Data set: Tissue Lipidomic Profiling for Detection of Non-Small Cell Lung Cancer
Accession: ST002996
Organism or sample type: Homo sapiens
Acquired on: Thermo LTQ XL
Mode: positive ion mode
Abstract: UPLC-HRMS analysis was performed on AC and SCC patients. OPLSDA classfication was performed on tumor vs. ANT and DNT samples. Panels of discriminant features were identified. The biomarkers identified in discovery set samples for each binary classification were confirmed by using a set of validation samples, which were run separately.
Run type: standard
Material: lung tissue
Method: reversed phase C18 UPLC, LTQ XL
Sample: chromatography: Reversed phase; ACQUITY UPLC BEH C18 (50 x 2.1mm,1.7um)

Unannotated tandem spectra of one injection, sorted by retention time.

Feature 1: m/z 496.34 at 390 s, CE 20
75.033:36;100.940:35;134.105:36;155.019:36;162.944:37;179.863:35;195.963:41;231.947:44;277.131:40;283.737:100;283.905:39;348.380:36;364.304:35;381.899:38

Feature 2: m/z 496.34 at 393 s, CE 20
75.088:70;98.004:75;128.019:72;138.855:68;141.870:67;233.111:68;235.231:67;250.229:72;283.737:100;389.024:81;418.902:72;429.766:83;468.743:67;481.916:73

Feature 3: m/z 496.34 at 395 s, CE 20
56.966:37;57.064:42;89.028:44;92.101:41;142.185:48;170.833:36;189.244:41;200.011:37;234.179:39;283.737:100;374.042:43;374.703:39;390.001:50;456.254:44

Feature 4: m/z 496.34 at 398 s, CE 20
89.894:39;106.010:40;177.931:42;178.219:54;186.096:42;228.163:43;247.925:41;253.892:40;272.917:44;283.737:100;352.696:39;389.152:42;418.160:39;491.487:40

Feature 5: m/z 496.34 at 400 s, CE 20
69.900:39;77.921:47;101.861:38;143.171:38;158.187:38;163.893:40;253.165:45;283.737:100;309.326:41;324.212:47;338.328:55;429.789:65;450.450:41;463.768:38

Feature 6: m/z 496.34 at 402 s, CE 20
62.899:51;81.937:55;141.189:51;147.853:53;148.832:53;159.965:53;170.897:63;218.083:59;257.728:55;283.122:54;283.737:100;318.778:51;321.793:58;429.752:61

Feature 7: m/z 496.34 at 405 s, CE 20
51.961:32;63.887:34;104.077:30;127.049:33;156.975:30;168.940:30;223.748:31;240.022:33;247.920:32;283.737:100;317.787:30;390.170:29;405.794:32;429.779:34

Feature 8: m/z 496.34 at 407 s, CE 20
94.118:57;139.932:86;152.948:69;198.127:60;203.027:68;229.022:63;272.011:62;277.855:61;282.087:68;283.736:93;326.856:68;340.320:58;429.777:100;436.957:60

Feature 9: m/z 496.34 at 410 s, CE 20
67.883:36;81.016:35;101.120:35;188.838:34;206.048:35;207.935:39;236.087:36;283.737:100;284.014:41;303.271:38;439.690:35;447.932:36;453.474:34;457.731:33

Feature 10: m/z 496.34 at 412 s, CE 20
73.095:30;78.978:31;98.016:30;111.042:30;136.965:32;140.065:33;142.943:27;194.950:29;265.926:28;283.737:100;301.108:30;330.752:28;429.775:40;494.788:29

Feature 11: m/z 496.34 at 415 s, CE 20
70.053:30;70.935:30;100.883:25;101.858:27;132.072:28;186.982:25;250.265:28;283.737:100;332.029:28;364.825:25;415.197:25;423.966:28;429.777:29;441.839:29

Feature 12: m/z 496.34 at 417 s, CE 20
80.052:42;81.105:52;92.953:44;98.890:46;125.910:42;155.875:46;206.127:46;283.737:100;318.726:56;365.859:57;374.956:42;385.444:44;462.375:44;490.880:43

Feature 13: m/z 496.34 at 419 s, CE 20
94.888:42;104.132:50;109.996:42;200.147:45;280.098:40;281.770:46;283.737:100;294.232:48;308.831:47;309.306:43;419.265:42;422.466:47;429.780:63;463.650:45

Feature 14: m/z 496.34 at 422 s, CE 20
63.974:45;112.035:46;115.041:47;117.918:47;138.935:49;153.201:47;156.112:50;173.035:48;281.319:50;283.737:100;339.300:50;413.047:53;414.285:53;421.789:65

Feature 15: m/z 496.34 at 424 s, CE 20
66.989:30;70.935:32;78.914:34;109.944:32;160.172:33;199.246:34;216.042:31;264.823:29;283.152:31;283.738:100;346.117:29;390.166:30;429.773:45;464.912:29

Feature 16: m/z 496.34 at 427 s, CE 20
67.961:28;67.993:25;68.952:25;80.053:26;168.087:27;181.088:31;252.922:29;283.737:100;308.863:28;352.736:27;410.868:28;413.686:28;413.885:27;429.786:28

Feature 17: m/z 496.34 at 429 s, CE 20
85.121:38;92.128:41;145.009:39;191.242:41;217.220:38;218.964:40;283.737:100;312.375:45;315.760:48;371.906:38;377.748:45;429.781:59;453.519:42;467.088:44

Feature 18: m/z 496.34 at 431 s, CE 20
75.968:29;99.877:28;123.159:28;140.949:29;153.968:32;168.008:28;223.190:30;249.115:28;253.213:32;283.737:100;301.675:31;334.113:30;349.322:28;359.337:29

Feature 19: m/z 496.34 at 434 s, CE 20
50.951:28;70.935:33;98.853:29;127.919:31;129.104:28;194.129:38;208.879:37;253.840:33;283.737:100;293.684:28;315.762:32;384.944:32;391.950:31;442.819:38

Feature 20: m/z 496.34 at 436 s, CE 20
76.936:28;107.102:29;126.165:27;129.986:27;142.056:36;153.866:33;154.048:38;225.831:25;283.736:100;349.365:35;371.830:27;376.255:28;464.193:35;493.843:29

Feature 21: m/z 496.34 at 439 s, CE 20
68.950:44;82.888:45;89.113:43;235.958:44;251.987:44;272.733:48;281.697:42;283.737:100;297.235:42;377.675:43;415.152:43;429.769:55;440.436:43;490.587:60

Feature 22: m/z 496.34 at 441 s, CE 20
54.035:42;58.075:40;59.029:41;83.912:41;110.083:38;118.881:44;170.977:38;205.948:42;245.019:39;274.821:45;283.737:100;381.083:40;457.716:48;470.347:38

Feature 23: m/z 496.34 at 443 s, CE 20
50.972:29;74.100:31;92.042:32;99.017:28;142.046:26;155.862:27;201.133:29;256.068:29;263.906:28;283.737:100;378.975:40;394.131:29;394.682:29;467.699:27

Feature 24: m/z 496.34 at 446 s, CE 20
78.940:41;78.975:51;83.100:44;87.021:52;93.089:46;230.043:41;241.752:67;250.940:45;273.996:42;283.736:100;306.380:44;335.058:45;354.749:47;400.314:43

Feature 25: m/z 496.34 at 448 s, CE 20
64.910:51;69.936:46;88.067:47;110.033:52;116.156:50;142.151:51;184.163:50;194.141:47;283.738:100;285.931:50;287.017:55;290.838:61;421.872:54;424.254:59

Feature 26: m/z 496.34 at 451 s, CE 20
77.060:46;83.946:50;93.859:56;105.963:46;107.890:46;220.901:46;279.137:51;283.739:100;319.869:66;323.154:55;348.308:54;428.975:48;429.792:65;461.677:45

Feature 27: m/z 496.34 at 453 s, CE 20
64.955:61;83.020:56;124.027:60;124.927:54;172.074:57;186.989:55;199.843:56;218.842:57;283.738:100;324.093:55;329.017:55;348.794:78;360.855:57;429.781:62

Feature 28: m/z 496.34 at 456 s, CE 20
57.946:41;140.141:35;142.037:36;159.872:38;165.819:35;172.951:40;179.986:39;190.039:36;191.116:38;283.737:100;290.326:37;291.132:37;345.014:47;387.153:39

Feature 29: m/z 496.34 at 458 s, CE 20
54.027:30;72.952:30;133.995:28;144.838:30;152.835:31;227.993:32;273.241:31;283.737:100;381.164:28;395.382:31;429.792:51;461.274:31;461.402:30;486.858:30

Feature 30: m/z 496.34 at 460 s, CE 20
70.935:39;116.091:30;128.991:31;151.081:34;195.951:31;212.982:33;240.820:41;245.749:33;256.232:33;274.339:35;283.737:100;284.147:30;338.326:35;429.801:41
